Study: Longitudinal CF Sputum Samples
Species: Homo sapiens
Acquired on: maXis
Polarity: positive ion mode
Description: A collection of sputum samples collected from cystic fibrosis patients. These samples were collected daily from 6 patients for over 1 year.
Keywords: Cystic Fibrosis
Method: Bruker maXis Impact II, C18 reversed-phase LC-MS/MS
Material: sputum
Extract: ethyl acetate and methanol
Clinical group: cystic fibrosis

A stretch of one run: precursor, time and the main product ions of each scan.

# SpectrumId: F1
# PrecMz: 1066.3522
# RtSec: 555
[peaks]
87.1007, 7
184.0749, 20
703.5737, 100
704.5742, 36
705.5880, 15
725.5568, 65
726.5639, 23
782.5753, 23
792.5865, 6
809.5803, 7
$$$$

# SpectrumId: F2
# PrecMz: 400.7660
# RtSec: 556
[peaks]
124.0836, 10
184.0729, 100
185.0799, 11
206.0970, 8
210.0460, 8
222.0388, 11
256.0006, 10
274.0116, 10
379.7457, 8
388.2498, 8
$$$$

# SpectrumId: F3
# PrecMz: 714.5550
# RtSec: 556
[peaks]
184.0728, 100
185.0770, 8
337.2880, 2
339.2930, 3
378.2849, 3
575.5325, 4
666.4772, 10
667.4800, 8
703.5723, 13
704.5718, 6
$$$$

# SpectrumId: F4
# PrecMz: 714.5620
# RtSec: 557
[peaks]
184.0718, 100
185.0757, 9
339.2869, 4
542.4952, 3
575.5333, 5
666.4899, 10
667.4843, 6
703.5679, 20
704.5700, 5
705.5841, 4
$$$$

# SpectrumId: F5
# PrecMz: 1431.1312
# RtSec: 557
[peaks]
184.0703, 17
703.5742, 100
704.5741, 44
705.5727, 6
725.5553, 21
726.5461, 6
728.5670, 4
730.5468, 4
1428.1172, 6
1429.1309, 4
$$$$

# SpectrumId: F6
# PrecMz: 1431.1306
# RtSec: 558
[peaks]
184.0758, 14
185.0769, 3
686.5607, 3
703.5734, 100
704.5779, 44
705.5826, 8
725.5512, 13
726.5750, 5
1407.1272, 4
1429.0795, 4
$$$$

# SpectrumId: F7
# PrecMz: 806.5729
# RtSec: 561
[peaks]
146.9821, 7
184.0727, 100
185.0794, 7
361.2762, 11
387.2910, 4
625.5183, 5
627.5306, 4
749.5094, 6
750.5131, 3
806.5777, 8
$$$$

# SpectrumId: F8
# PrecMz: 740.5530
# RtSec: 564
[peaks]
184.0729, 100
185.0746, 9
603.5300, 14
683.4959, 7
725.5574, 9
726.5497, 5
736.5721, 11
737.5784, 7
738.5732, 4
740.5524, 6
$$$$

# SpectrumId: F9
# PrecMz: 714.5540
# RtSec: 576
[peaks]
146.9812, 4
184.0729, 100
185.0744, 8
337.2703, 3
339.2917, 8
542.4921, 8
543.4890, 9
577.5280, 3
666.4728, 18
667.4814, 8
$$$$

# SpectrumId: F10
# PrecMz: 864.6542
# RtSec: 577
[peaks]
184.0730, 100
185.0720, 8
264.2740, 8
520.5117, 11
603.5387, 26
604.5275, 13
605.5424, 10
802.5764, 9
862.6429, 11
864.6667, 9
$$$$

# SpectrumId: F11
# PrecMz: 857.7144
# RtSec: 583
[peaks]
184.0722, 100
185.0748, 13
186.0766, 3
853.6766, 4
854.5746, 3
854.6877, 12
855.7145, 5
857.7177, 3
$$$$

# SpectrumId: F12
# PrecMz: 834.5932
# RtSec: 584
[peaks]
184.0733, 66
236.2363, 43
237.2374, 11
264.2668, 62
265.2690, 13
474.4655, 22
492.4761, 100
493.4799, 37
816.5806, 22
817.5881, 10
$$$$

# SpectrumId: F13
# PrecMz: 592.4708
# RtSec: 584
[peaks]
104.1067, 100
105.1050, 7
124.9994, 14
181.0797, 7
184.0722, 76
249.1187, 7
281.1745, 7
308.2493, 8
590.4475, 10
592.4639, 63
$$$$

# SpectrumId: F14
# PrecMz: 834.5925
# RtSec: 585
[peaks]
184.0729, 69
236.2363, 36
264.2667, 48
265.2711, 8
462.4649, 9
474.4648, 18
492.4745, 100
493.4811, 30
816.5778, 25
817.5820, 12
$$$$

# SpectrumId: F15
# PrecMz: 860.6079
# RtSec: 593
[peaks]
184.0728, 100
185.0758, 6
262.2515, 32
263.2561, 6
500.4764, 7
518.4924, 39
519.4951, 11
842.5905, 8
843.6087, 6
858.5967, 14
$$$$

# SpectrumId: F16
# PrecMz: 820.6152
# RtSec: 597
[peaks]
146.9807, 3
184.0729, 100
185.0768, 3
637.5457, 2
759.5242, 2
761.5423, 11
762.5476, 3
763.5601, 3
820.6165, 9
$$$$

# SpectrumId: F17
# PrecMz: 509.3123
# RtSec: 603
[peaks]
107.0853, 4
110.1048, 4
184.0728, 5
196.0694, 5
207.1351, 4
252.2684, 17
281.1441, 6
289.7988, 5
347.1757, 4
509.3116, 100
$$$$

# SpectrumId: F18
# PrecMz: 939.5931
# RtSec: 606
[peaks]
184.0724, 5
471.2446, 6
472.2388, 6
565.2202, 5
581.2451, 5
638.3025, 5
640.4447, 5
694.3795, 7
750.4323, 6
939.5935, 100
$$$$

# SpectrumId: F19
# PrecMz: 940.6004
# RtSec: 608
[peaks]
416.1766, 6
417.1807, 4
638.3004, 7
639.3020, 8
725.5559, 6
734.4105, 5
937.5883, 7
938.5529, 4
938.6237, 4
940.5972, 100
$$$$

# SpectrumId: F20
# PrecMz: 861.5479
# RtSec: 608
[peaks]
184.0729, 100
264.2712, 11
415.1724, 30
471.2348, 27
527.2998, 21
563.2251, 15
564.2330, 11
619.2864, 12
858.5972, 11
859.6089, 11
$$$$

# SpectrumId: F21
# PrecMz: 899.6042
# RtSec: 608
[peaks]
149.0530, 9
184.0739, 100
391.2020, 9
627.5430, 8
798.5107, 11
838.5677, 17
839.5880, 24
839.6373, 10
840.6012, 19
899.6139, 31
$$$$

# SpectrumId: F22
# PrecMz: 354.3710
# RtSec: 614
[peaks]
84.0835, 6
111.0412, 10
114.0723, 6
144.0781, 5
184.0725, 17
226.0846, 5
264.2658, 8
284.2921, 73
285.3003, 6
354.3690, 100
$$$$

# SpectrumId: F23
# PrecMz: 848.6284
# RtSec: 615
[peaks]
184.0726, 100
250.2513, 12
488.4832, 5
506.4879, 16
507.4949, 6
787.5580, 2
789.5748, 3
830.5940, 4
831.6027, 3
846.6296, 2
$$$$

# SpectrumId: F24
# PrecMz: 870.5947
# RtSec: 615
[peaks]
146.9834, 14
184.0741, 100
185.0722, 9
811.5567, 18
812.5576, 11
813.5818, 14
814.5748, 9
815.5830, 16
868.6241, 12
870.5881, 47
$$$$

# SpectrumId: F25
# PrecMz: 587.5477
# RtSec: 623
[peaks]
121.1022, 6
149.1364, 6
179.1503, 6
185.0750, 6
193.0864, 6
215.1281, 6
266.1140, 6
419.2671, 6
529.4554, 7
587.5497, 100
$$$$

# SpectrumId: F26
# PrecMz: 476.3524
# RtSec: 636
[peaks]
192.0465, 57
193.0487, 12
194.0425, 8
205.0803, 8
251.0479, 21
307.1063, 9
458.3429, 100
459.3390, 26
460.3351, 7
476.3533, 27
$$$$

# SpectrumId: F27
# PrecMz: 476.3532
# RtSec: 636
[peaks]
151.1494, 11
192.0462, 46
251.0466, 65
252.0482, 15
307.1082, 67
363.1717, 18
364.1704, 13
458.3416, 100
459.3487, 49
476.3549, 66
$$$$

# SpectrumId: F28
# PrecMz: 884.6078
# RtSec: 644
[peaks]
134.1020, 2
183.0695, 2
184.0722, 15
184.1076, 2
222.1108, 2
280.0242, 2
283.0140, 3
293.1115, 2
305.9751, 2
884.6028, 100
$$$$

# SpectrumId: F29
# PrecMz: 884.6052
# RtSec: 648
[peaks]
184.0737, 4
884.6057, 100
$$$$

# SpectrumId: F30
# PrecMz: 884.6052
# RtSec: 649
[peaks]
184.0736, 6
185.0757, 1
499.2232, 1
881.7130, 1
884.6053, 100
$$$$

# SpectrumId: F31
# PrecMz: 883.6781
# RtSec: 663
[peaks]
187.0361, 17
453.3329, 100
454.3362, 30
455.3405, 3
$$$$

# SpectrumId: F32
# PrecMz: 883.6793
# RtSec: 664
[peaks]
184.0742, 5
187.0376, 20
188.0392, 3
205.0442, 2
431.3528, 3
453.3335, 100
454.3373, 27
455.3423, 7
$$$$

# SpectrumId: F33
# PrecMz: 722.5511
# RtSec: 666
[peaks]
164.0078, 2
184.0729, 32
185.0768, 4
279.2672, 2
542.4874, 7
581.4982, 3
666.4782, 4
679.4626, 3
720.5963, 2
722.5518, 100
$$$$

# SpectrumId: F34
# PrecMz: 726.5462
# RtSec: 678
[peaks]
184.0722, 20
337.2725, 100
338.2751, 24
339.2893, 52
392.2926, 18
542.4875, 42
543.4965, 16
666.4832, 58
667.4809, 25
723.5489, 17
$$$$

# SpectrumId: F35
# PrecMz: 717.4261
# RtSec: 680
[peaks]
124.9990, 7
181.0819, 6
184.0721, 100
223.0874, 3
243.1398, 3
339.1681, 4
372.2121, 4
497.2786, 27
498.2824, 18
499.2807, 6
$$$$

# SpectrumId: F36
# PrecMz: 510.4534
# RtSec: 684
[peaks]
85.0278, 14
224.2404, 23
236.2359, 80
252.2675, 17
254.2478, 20
255.1138, 9
255.2529, 10
264.2680, 100
265.2676, 19
510.4570, 14
$$$$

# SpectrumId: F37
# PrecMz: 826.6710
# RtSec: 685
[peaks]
146.9823, 6
184.0725, 100
185.0782, 7
625.5132, 3
647.4943, 10
763.5595, 3
765.5658, 3
771.4910, 11
824.6510, 4
826.6645, 7
$$$$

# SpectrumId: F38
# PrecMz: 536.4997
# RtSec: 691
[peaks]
233.1142, 5
249.1497, 8
250.2543, 12
251.2593, 7
262.2505, 100
263.2574, 21
280.2613, 18
282.2746, 11
283.2824, 9
293.1407, 7
$$$$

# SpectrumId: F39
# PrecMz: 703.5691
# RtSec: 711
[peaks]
137.0603, 7
184.0725, 100
266.2793, 5
337.2616, 7
338.2763, 16
339.2825, 9
364.2573, 11
365.2560, 8
521.5233, 5
608.5035, 5
$$$$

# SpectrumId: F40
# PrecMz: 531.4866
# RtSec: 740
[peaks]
95.0839, 11
111.0785, 10
138.0667, 11
205.1221, 11
283.2582, 14
391.2855, 10
445.1794, 10
529.4359, 10
529.9269, 14
531.4849, 100
$$$$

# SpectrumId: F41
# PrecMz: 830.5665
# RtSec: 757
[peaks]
146.9819, 49
184.0727, 100
625.5247, 12
647.4962, 60
648.4990, 24
771.4903, 38
772.4900, 42
773.5052, 14
775.5275, 11
830.5704, 72
$$$$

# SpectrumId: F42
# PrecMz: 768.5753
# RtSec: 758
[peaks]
125.0007, 3
146.9778, 6
164.0065, 4
184.0721, 100
223.0902, 3
605.5626, 3
709.5151, 19
710.5206, 5
727.4676, 4
768.5801, 13
$$$$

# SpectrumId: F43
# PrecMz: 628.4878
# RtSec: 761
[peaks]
181.0446, 7
249.1473, 8
255.1216, 7
329.1689, 7
337.1571, 7
341.1540, 11
385.1879, 10
560.4995, 100
561.5047, 45
562.5071, 19
$$$$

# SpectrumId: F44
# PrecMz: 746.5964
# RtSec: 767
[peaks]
120.9644, 7
123.0422, 5
164.0087, 8
184.0718, 100
439.2188, 5
605.5488, 13
606.5513, 5
705.4914, 10
707.4938, 8
744.4914, 21
$$$$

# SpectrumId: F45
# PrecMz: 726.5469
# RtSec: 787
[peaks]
146.9829, 16
184.0721, 32
337.2723, 73
339.2873, 31
542.4860, 27
543.4979, 16
666.4844, 35
667.4863, 21
685.4320, 100
686.4387, 50
$$$$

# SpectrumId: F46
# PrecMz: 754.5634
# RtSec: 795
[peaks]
146.9818, 21
184.0727, 100
337.2732, 25
361.2722, 30
363.2894, 19
392.2898, 12
571.4712, 17
613.5536, 11
695.4583, 9
697.4769, 10
$$$$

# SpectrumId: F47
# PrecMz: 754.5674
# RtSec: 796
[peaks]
146.9814, 19
184.0726, 100
307.3024, 9
337.2711, 16
361.2737, 27
362.2747, 10
363.2897, 20
571.4677, 9
613.5493, 11
695.4621, 9
$$$$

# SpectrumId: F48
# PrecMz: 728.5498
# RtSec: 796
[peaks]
146.9800, 13
184.0722, 100
337.2733, 41
338.2761, 9
339.2878, 40
392.2893, 10
542.4834, 8
589.5556, 8
666.4818, 10
669.4456, 8
$$$$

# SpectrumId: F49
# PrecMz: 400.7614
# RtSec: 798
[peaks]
86.0960, 11
93.0687, 8
184.0721, 100
185.0750, 8
244.9439, 7
256.0042, 30
264.2726, 11
272.9925, 8
274.0119, 10
293.1462, 7
$$$$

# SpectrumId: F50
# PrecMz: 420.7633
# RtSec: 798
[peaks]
174.9914, 14
184.0711, 53
189.0031, 20
190.9976, 18
274.0041, 14
335.1671, 100
337.1797, 18
353.1711, 20
359.1665, 28
419.2456, 19
$$$$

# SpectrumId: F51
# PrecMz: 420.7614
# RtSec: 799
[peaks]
155.0119, 20
163.0128, 21
184.0752, 29
331.1316, 20
333.1451, 38
335.1660, 100
336.1668, 21
351.1599, 22
355.1886, 40
359.1722, 24
$$$$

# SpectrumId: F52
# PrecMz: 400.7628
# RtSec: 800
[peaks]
104.1068, 18
124.9978, 20
184.0735, 100
185.0776, 21
256.0038, 82
264.2664, 23
274.0112, 28
309.1429, 17
370.2455, 17
371.2455, 15
$$$$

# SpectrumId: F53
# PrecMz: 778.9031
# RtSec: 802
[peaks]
184.0727, 100
361.2708, 13
633.3537, 68
633.8586, 31
634.3604, 27
634.8571, 9
639.5660, 11
775.6378, 20
776.6412, 12
778.9006, 17
$$$$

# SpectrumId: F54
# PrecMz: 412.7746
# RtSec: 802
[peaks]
184.0697, 15
237.9905, 13
319.1913, 25
331.2167, 16
335.1645, 42
337.2050, 100
338.2062, 22
339.2176, 20
343.1940, 21
355.1913, 24
$$$$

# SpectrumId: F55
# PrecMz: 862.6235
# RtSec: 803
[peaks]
184.0732, 32
520.5060, 60
521.5107, 22
540.5257, 16
603.5320, 100
604.5349, 36
605.5397, 27
844.6111, 24
845.6174, 32
860.5829, 14
$$$$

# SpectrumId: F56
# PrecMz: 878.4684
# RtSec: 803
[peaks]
136.0731, 11
184.0724, 29
603.5328, 24
604.5383, 11
627.5346, 19
663.3560, 11
833.1967, 16
833.4566, 13
876.6270, 15
878.4694, 100
$$$$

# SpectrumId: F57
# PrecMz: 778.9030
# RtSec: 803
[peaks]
184.0730, 78
361.2712, 26
520.5071, 17
633.3524, 100
633.8551, 86
634.3572, 40
639.5714, 24
775.6425, 42
776.6400, 20
778.8990, 22
$$$$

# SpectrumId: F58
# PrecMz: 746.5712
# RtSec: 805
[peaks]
129.1012, 9
184.0725, 78
605.5475, 100
606.5517, 31
607.5540, 13
719.7147, 11
719.8782, 9
720.0528, 10
743.1550, 8
744.5589, 9
$$$$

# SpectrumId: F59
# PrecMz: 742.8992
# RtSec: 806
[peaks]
120.0814, 15
136.0769, 19
184.0718, 67
603.5336, 20
605.5498, 100
606.5485, 17
719.7166, 22
719.8823, 18
732.9069, 14
742.8983, 17
$$$$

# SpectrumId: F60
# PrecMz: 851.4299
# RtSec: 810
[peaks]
136.0745, 15
173.1291, 16
184.0719, 36
199.1095, 15
213.1656, 14
277.1531, 22
806.4700, 13
807.9969, 100
808.9994, 20
848.5720, 16
$$$$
